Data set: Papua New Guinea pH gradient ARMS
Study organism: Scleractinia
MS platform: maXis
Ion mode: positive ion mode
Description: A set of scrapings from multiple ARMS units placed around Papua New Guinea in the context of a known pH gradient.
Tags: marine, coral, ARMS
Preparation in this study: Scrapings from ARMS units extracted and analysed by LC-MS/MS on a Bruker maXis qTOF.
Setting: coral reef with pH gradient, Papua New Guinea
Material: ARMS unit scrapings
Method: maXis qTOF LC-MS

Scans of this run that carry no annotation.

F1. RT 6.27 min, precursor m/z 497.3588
VS, over 60%:
329.2456, 497.3609
S, 25 to 60%:
184.0730
M, 5 to 25%:
104.1075, 125.0011, 191.1040, 192.1037, 236.1503, 245.1868, 327.2256, 330.2528, 331.2542, 355.2125, 357.2381, 413.3037, 479.3465, 495.3399
W, up to 5%:
103.0794, 109.1039, 152.0578, 167.1413, 168.0782, 193.1104, 194.1100, 235.0308, 291.0864, 308.2169, 339.1730, 345.2328, 358.2429, 359.2387, 395.3065, 411.2807, 414.3030, 440.6646, 478.3305

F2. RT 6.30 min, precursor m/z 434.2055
VS, over 60%:
434.2081
S, 25 to 60%:
279.0744, 338.2072, 374.1862, 376.1845
M, 5 to 25%:
131.0878, 154.0917, 161.0999, 161.1313, 175.0255, 175.1475, 182.0642, 198.0730, 213.1697, 229.1311, 259.1335, 273.0694, 273.1286, 275.9248, 281.2228, 295.2027, 308.0074, 315.2268, 316.9641, 339.2192, 357.1409, 364.9041, 365.2235, 368.1885, 369.1514, 369.2107, 371.2882, 377.1090, 381.2867, 405.1701, 412.1805

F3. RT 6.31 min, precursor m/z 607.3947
VS, over 60%:
315.1933
M, 5 to 25%:
316.1965, 337.1736, 525.3223, 526.3253, 527.3319, 549.2700
W, up to 5%:
145.1011, 167.0822, 182.0749, 243.2850, 267.1655, 277.1758, 279.1970, 315.0855, 319.2287, 324.1653, 325.2089, 331.1654, 333.2107, 339.1937, 352.2160, 358.1534, 372.2245, 385.2452, 427.3645, 455.2765, 458.1260, 459.2598, 469.1776, 475.2451, 504.2573, 523.2519, 523.3314, 525.3682, 604.3532

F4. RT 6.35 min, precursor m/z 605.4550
VS, over 60%:
603.2705, 605.4596
S, 25 to 60%:
117.0703, 163.1412, 169.1034, 201.1619, 263.1998, 303.2328, 325.2125, 327.2268, 425.3486, 525.3185, 526.3242, 602.2699, 603.3782
M, 5 to 25%:
105.0681, 119.0870, 135.1175, 171.1165, 173.1375, 177.1600, 183.1147, 187.1451, 213.1680, 217.1544, 219.1421, 221.1316, 223.1672, 225.1618, 238.1624, 257.1592, 259.2359, 265.1943, 283.1920, 341.2480, 367.2607

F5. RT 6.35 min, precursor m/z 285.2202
VS, over 60%:
129.0704
S, 25 to 60%:
131.0856, 143.0856, 155.0873, 158.1022, 159.0831, 167.0821, 169.1044, 173.0934, 183.1147
M, 5 to 25%:
93.0709, 96.0841, 105.0711, 109.1053, 117.0746, 119.0505, 128.0589, 130.0705, 132.0670, 141.0721, 144.0960, 155.0641, 168.0927, 182.1056, 184.1215, 185.1220, 189.0855, 200.1566, 201.1264, 212.1568, 215.1793, 219.1797, 223.1486, 225.1598, 240.1136, 267.2151

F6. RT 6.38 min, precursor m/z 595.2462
VS, over 60%:
595.2456
M, 5 to 25%:
149.1029, 189.0910, 228.9503, 247.0398, 264.9664, 282.9821, 284.9715, 295.1943, 300.9880, 331.2166, 341.0411, 357.0170, 369.2341, 387.2389, 391.1463, 467.1975, 469.1861, 512.3441, 535.2233, 551.2911, 552.2933, 553.2466, 577.2379
W, up to 5%:
91.0298, 143.0872, 195.1929, 201.1235, 225.0374, 226.0775, 301.9944, 329.1036, 371.1806, 415.2284, 472.2733, 577.4062

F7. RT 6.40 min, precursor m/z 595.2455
VS, over 60%:
593.3079, 595.2469
S, 25 to 60%:
201.1320, 300.9892, 357.0163, 389.2067, 534.2802, 551.3117
M, 5 to 25%:
65.9195, 109.1011, 163.1096, 182.9962, 185.0922, 189.1649, 197.1375, 205.1513, 209.1643, 225.1598, 246.9563, 247.1650, 264.9654, 282.9848, 324.9469, 327.2001, 341.0486, 351.2120, 369.2287, 375.0328, 404.1511, 473.2677, 481.3166, 501.2998, 533.2896, 535.3004, 577.2112, 592.8107

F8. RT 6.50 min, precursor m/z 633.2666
VS, over 60%:
515.2410, 559.2268
S, 25 to 60%:
557.2539, 560.2314
M, 5 to 25%:
147.0759, 155.0896, 161.1017, 171.1089, 179.0903, 183.0806, 211.1203, 217.1573, 226.9462, 231.0208, 235.1194, 285.2185, 307.0372, 313.1738, 315.1844, 338.1769, 353.1745, 355.1729, 395.2784, 410.0690, 475.2451, 515.1303, 516.2536, 523.2792, 558.2687, 561.2463, 571.2742, 589.2725, 594.2897, 611.2789, 631.2835, 633.2708

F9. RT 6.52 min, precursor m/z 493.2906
VS, over 60%:
327.2271, 493.2950
S, 25 to 60%:
105.0672, 328.2304, 329.2452, 355.2195, 411.2940, 474.3977, 491.3289
M, 5 to 25%:
104.1058, 107.9699, 109.0698, 133.1003, 160.0977, 161.0964, 163.1108, 194.1209, 197.0852, 216.1844, 220.9356, 261.9793, 280.0721, 281.0656, 290.1530, 291.1166, 293.1950, 329.2807, 333.1992, 357.1519, 361.1609, 399.1905, 421.1617, 435.1709, 451.2760, 475.3997, 477.3241

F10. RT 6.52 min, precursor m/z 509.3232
VS, over 60%:
104.1074, 184.0722, 509.3244
S, 25 to 60%:
176.9902, 195.0021, 205.0399, 339.1946, 491.3115
M, 5 to 25%:
103.9824, 105.1076, 124.1236, 133.0452, 135.0775, 139.0241, 185.0757, 194.1264, 210.1380, 223.2018, 256.1176, 258.1108, 280.1521, 285.1441, 299.0925, 313.2675, 318.2014, 322.1542, 335.0800, 339.1203, 359.1742, 371.2071, 394.2497, 415.2330, 448.3298, 450.8955, 493.3284, 507.4166

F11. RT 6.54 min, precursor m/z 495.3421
VS, over 60%:
327.2302, 495.3447
S, 25 to 60%:
104.1064, 313.2717, 328.2359
M, 5 to 25%:
95.0867, 105.1078, 109.1015, 117.0548, 134.0688, 161.0587, 176.1463, 183.0402, 184.0707, 188.0989, 189.0886, 192.1050, 239.2332, 258.0965, 263.1955, 265.1363, 271.1193, 314.2663, 322.3083, 329.2404, 330.2502, 342.2368, 365.1360, 371.1884, 409.3328, 413.3101, 454.3045, 475.3950, 478.3486, 479.3451, 493.3118

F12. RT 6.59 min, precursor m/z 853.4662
VS, over 60%:
853.4713
M, 5 to 25%:
167.1053, 219.1179, 219.1414, 226.9432, 230.1082, 268.1064, 293.2057, 296.2157, 315.2551, 328.2054, 365.1931, 367.2154, 371.1616, 371.2177, 402.2370, 449.1948, 475.1323, 495.3419, 505.2544, 506.2883, 512.3471, 515.3245, 518.1611, 525.3435, 533.2936, 556.3829, 563.2719, 602.1410, 608.3296, 635.8319, 641.3892, 647.0820, 795.4597, 849.5408, 851.4232

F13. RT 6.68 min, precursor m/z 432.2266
VS, over 60%:
432.2292
M, 5 to 25%:
117.0700, 140.0730, 156.1392, 175.1442, 177.1516, 191.1053, 194.0188, 203.1469, 211.0830, 212.1339, 227.0964, 228.0271, 234.1442, 235.0129, 237.0369, 239.1158, 240.1109, 253.0382, 254.1062, 262.0638, 287.1952, 297.0249, 297.2788, 309.1194, 317.1700, 325.1088, 363.1906, 365.2014, 367.1883, 375.1880, 396.2542, 397.2411, 429.3123, 430.1837, 430.3244

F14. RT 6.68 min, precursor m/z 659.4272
VS, over 60%:
341.2092
M, 5 to 25%:
311.2163, 342.2131, 343.2175, 355.1909, 391.2203
W, up to 5%:
157.1056, 169.1001, 171.1132, 191.0696, 217.1283, 219.1131, 223.0449, 226.1317, 250.1656, 255.1097, 274.1000, 275.1256, 307.0956, 309.1055, 315.1141, 339.1892, 361.2035, 373.1978, 392.2248, 403.2160, 405.1845, 408.1987, 413.1593, 455.0987, 491.3236, 556.2427, 577.9525, 643.4531, 656.4163, 659.4241

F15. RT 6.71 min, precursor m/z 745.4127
VS, over 60%:
745.4180
M, 5 to 25%:
147.1265, 155.0689, 158.0320, 200.9569, 217.1014, 272.2935, 289.1709, 291.1430, 291.2235, 307.0962, 317.1974, 319.2284, 321.1869, 331.2587, 375.2636, 381.6906, 393.2482, 395.2784, 417.2299, 422.2399, 425.0058, 460.1554, 481.2202, 503.1714, 566.2036, 571.0203, 574.3208, 601.2227, 614.7614, 615.1562, 645.2451, 725.3803, 742.3747, 742.4584, 743.3444

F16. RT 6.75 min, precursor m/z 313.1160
VS, over 60%:
129.0694, 141.0702, 155.0848, 169.1013
S, 25 to 60%:
105.0709, 115.0562, 117.0685, 128.0618, 131.0487, 131.0855, 133.0999, 142.0740, 143.0850, 144.0916, 154.0785, 159.1156, 165.0691, 178.0783, 179.0876, 181.0957, 183.1185, 185.1360, 196.1211, 211.1466
M, 5 to 25%:
118.0723, 145.0645, 153.0675, 168.0906, 170.1029, 171.1150, 173.0945, 182.1059, 185.0966, 207.1113, 219.0514, 253.0524

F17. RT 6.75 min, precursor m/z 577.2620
VS, over 60%:
309.1160
S, 25 to 60%:
327.1262
M, 5 to 25%:
307.0992, 310.1219, 311.1181
W, up to 5%:
145.1056, 151.1509, 157.0983, 169.1034, 184.0715, 205.1851, 283.1144, 293.1426, 297.1185, 305.0787, 305.1001, 308.2568, 309.2302, 310.1796, 311.1631, 313.1227, 315.1393, 325.1088, 328.1335, 345.1360, 367.2642, 369.1392, 410.2183, 477.3463, 490.3388, 495.3510, 533.3691, 574.3774, 575.2823, 575.3566, 575.4047

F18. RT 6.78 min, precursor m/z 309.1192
VS, over 60%:
155.0849
S, 25 to 60%:
115.0540, 117.0705, 123.0129, 128.0611, 129.0691, 137.0249, 141.0707, 145.1003, 165.0753, 169.0999, 173.0266, 173.0946, 178.9974, 183.1167, 251.0732, 273.1062
M, 5 to 25%:
91.0600, 119.0150, 127.0584, 153.0688, 154.0762, 155.0123, 160.9905, 168.0928, 187.0028, 187.0391, 201.0600, 201.1235, 209.1308, 211.1469, 213.0193, 223.0377, 225.0637, 254.0545, 256.1046

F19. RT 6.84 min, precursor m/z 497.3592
VS, over 60%:
497.3604
S, 25 to 60%:
327.2290, 495.3447
M, 5 to 25%:
329.2457, 343.2248, 345.2448, 402.2727, 411.2863
W, up to 5%:
122.0967, 123.0816, 134.9828, 158.9541, 192.1145, 201.9937, 231.1749, 236.1549, 252.1932, 259.1782, 280.9190, 328.2291, 329.1396, 329.2068, 330.2521, 331.1393, 340.1559, 346.2404, 355.2168, 365.1814, 393.2865, 396.2679, 412.2841, 456.3342, 477.3383, 479.3498, 494.3422, 495.2257

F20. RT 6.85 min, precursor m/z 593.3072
VS, over 60%:
509.3044, 593.3097
S, 25 to 60%:
109.0720, 111.1330, 142.0606, 145.0986, 149.0980, 211.1058, 235.1474, 253.1549, 269.0228, 270.3072, 293.1613, 295.0418, 301.1373, 305.0942, 315.1312, 320.2570, 320.6881, 327.1928, 355.2274, 374.3275, 375.0247, 387.0792, 390.2219, 443.3088, 455.2719, 473.2649, 473.3811, 483.2920, 502.3505, 511.3576, 522.2187, 533.2820, 557.3265, 590.3660

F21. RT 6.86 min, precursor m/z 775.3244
VS, over 60%:
775.3284
M, 5 to 25%:
107.9690, 117.0697, 177.1115, 209.0374, 226.9464, 258.1601, 297.0928, 317.1515, 343.2147, 355.2174, 356.2188, 364.2462, 365.2268, 367.1386, 374.2348, 393.0297, 394.7360, 401.2233, 428.2119, 431.2689, 445.2884, 454.1443, 487.0659, 487.1010, 495.3453, 497.3531, 504.2298, 517.9702, 555.7064, 567.2078, 624.2569, 635.0886, 763.4347, 771.4951, 772.4505

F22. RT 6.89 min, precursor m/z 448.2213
VS, over 60%:
448.2229
M, 5 to 25%:
109.1031, 142.0772, 150.0618, 157.0853, 161.0939, 161.1293, 162.0983, 171.1139, 200.1565, 202.0842, 205.1626, 207.0654, 241.2095, 269.1533, 281.0724, 283.1248, 285.1476, 293.1714, 315.1333, 318.1803, 319.0826, 327.1207, 343.1317, 347.2174, 359.2034, 364.1628, 377.2053, 389.2002, 389.3141, 392.1938, 412.2498, 415.3133, 420.2435, 428.2697, 432.3238

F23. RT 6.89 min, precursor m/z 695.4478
VS, over 60%:
363.2126
M, 5 to 25%:
167.1051, 169.0712, 221.1551, 237.9750, 257.1064, 270.3234, 288.9162, 290.0719, 308.1189, 315.1276, 335.7509, 343.2136, 344.2275, 353.2660, 355.2309, 356.2237, 363.4371, 364.0906, 364.2176, 365.2225, 373.2407, 375.2498, 387.1534, 391.2209, 429.2298, 433.3380, 478.2256, 490.8110, 506.1848, 519.2303, 547.2521, 593.2077, 661.4390, 662.2556, 693.4865

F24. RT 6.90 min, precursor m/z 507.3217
VS, over 60%:
507.3281
M, 5 to 25%:
104.1083, 107.0817, 147.1168, 151.1462, 171.1113, 175.0727, 178.0849, 189.1702, 193.0909, 222.1002, 228.1105, 228.1528, 231.0508, 304.9064, 309.1153, 315.2265, 343.2608, 363.2139, 386.3472, 387.2513, 397.1478, 405.3364, 429.3577, 431.0831, 446.2214, 463.3072, 465.3463, 468.3413, 469.3152, 475.2968, 489.3154, 504.2463, 504.4043, 505.2596, 505.3253

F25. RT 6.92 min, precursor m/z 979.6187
VS, over 60%:
363.2141
M, 5 to 25%:
135.1174, 295.9835, 310.2230, 357.1869, 358.2370, 359.2208, 360.2598, 361.2682, 363.1506, 363.2839, 364.2153, 365.1729, 365.1793, 367.1964, 429.2436, 431.1630, 570.2805, 639.3967, 731.4683, 738.4389
W, up to 5%:
187.1534, 295.1691, 315.1392, 361.2265, 362.2902, 366.1796, 430.9109, 484.2563, 565.2397, 606.2270, 607.3447, 655.3770, 728.4572, 799.9919, 975.6056

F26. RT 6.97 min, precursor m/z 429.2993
VS, over 60%:
301.2143, 429.3050
S, 25 to 60%:
121.1028, 175.1468, 283.2025, 284.2048
M, 5 to 25%:
97.0645, 109.0678, 109.1004, 119.0861, 123.1157, 131.0853, 135.1170, 137.0561, 139.1147, 143.0847, 147.1173, 149.1305, 159.1140, 163.0740, 163.1131, 171.1182, 181.0968, 189.1597, 199.1486, 210.1411, 213.1601, 214.1253, 217.1174, 241.1945, 255.1698, 255.2147, 265.1969, 267.2126, 302.2213, 311.2936

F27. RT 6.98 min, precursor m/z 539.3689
VS, over 60%:
479.3521, 539.3670
S, 25 to 60%:
229.1623, 329.2483, 330.2395, 480.3547
M, 5 to 25%:
127.0744, 129.9803, 137.0741, 150.0668, 161.0561, 191.1032, 200.1650, 200.9545, 205.1227, 220.9451, 221.1227, 225.2314, 262.1020, 264.1519, 268.9379, 269.1566, 298.1975, 312.2374, 330.2651, 345.2032, 351.2417, 377.3485, 395.4839, 408.2583, 412.2328, 418.2429, 423.1862, 426.8378, 467.2654, 497.2873

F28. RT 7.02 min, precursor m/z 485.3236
VS, over 60%:
485.3243
S, 25 to 60%:
203.0312
M, 5 to 25%:
467.3148
W, up to 5%:
115.0546, 119.0820, 127.1149, 133.1006, 144.0459, 144.9814, 149.1249, 165.1303, 173.1324, 177.1250, 183.1400, 204.0409, 221.0667, 251.1800, 253.1172, 269.1898, 271.2033, 299.2068, 317.1663, 327.1284, 334.1924, 349.1788, 350.0272, 359.2881, 380.8518, 390.6588, 404.1674, 417.3281, 418.8174, 441.3356, 442.3309, 443.3386, 483.3604

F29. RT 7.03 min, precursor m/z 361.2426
VS, over 60%:
104.9687, 361.2440
S, 25 to 60%:
122.9799
M, 5 to 25%:
92.0600, 100.9396, 101.9431, 102.9513, 123.9798, 132.0785, 133.9330, 135.0917, 142.0798, 158.9618, 165.0843, 169.1000, 173.0539, 179.0851, 184.0757, 192.0445, 195.1152, 197.0493, 201.0136, 221.0874, 222.0057, 222.1243, 223.9194, 248.1518, 266.1582, 274.1888, 295.1580, 302.1815, 315.1563, 322.0227, 331.1719, 345.1259, 359.1825

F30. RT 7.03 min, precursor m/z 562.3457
VS, over 60%:
562.3505
M, 5 to 25%:
137.0953, 149.0642, 161.1270, 173.1244, 226.9553, 233.9918, 248.1581, 249.0743, 260.0924, 273.1616, 276.1399, 286.1066, 290.1638, 303.1544, 306.1696, 308.2032, 333.2508, 345.1111, 365.1971, 365.2845, 365.3226, 369.1249, 387.1854, 388.3022, 393.3580, 398.4027, 411.2802, 425.2444, 436.7924, 462.3317, 476.4306, 492.2369, 495.3493, 513.1676, 536.3531
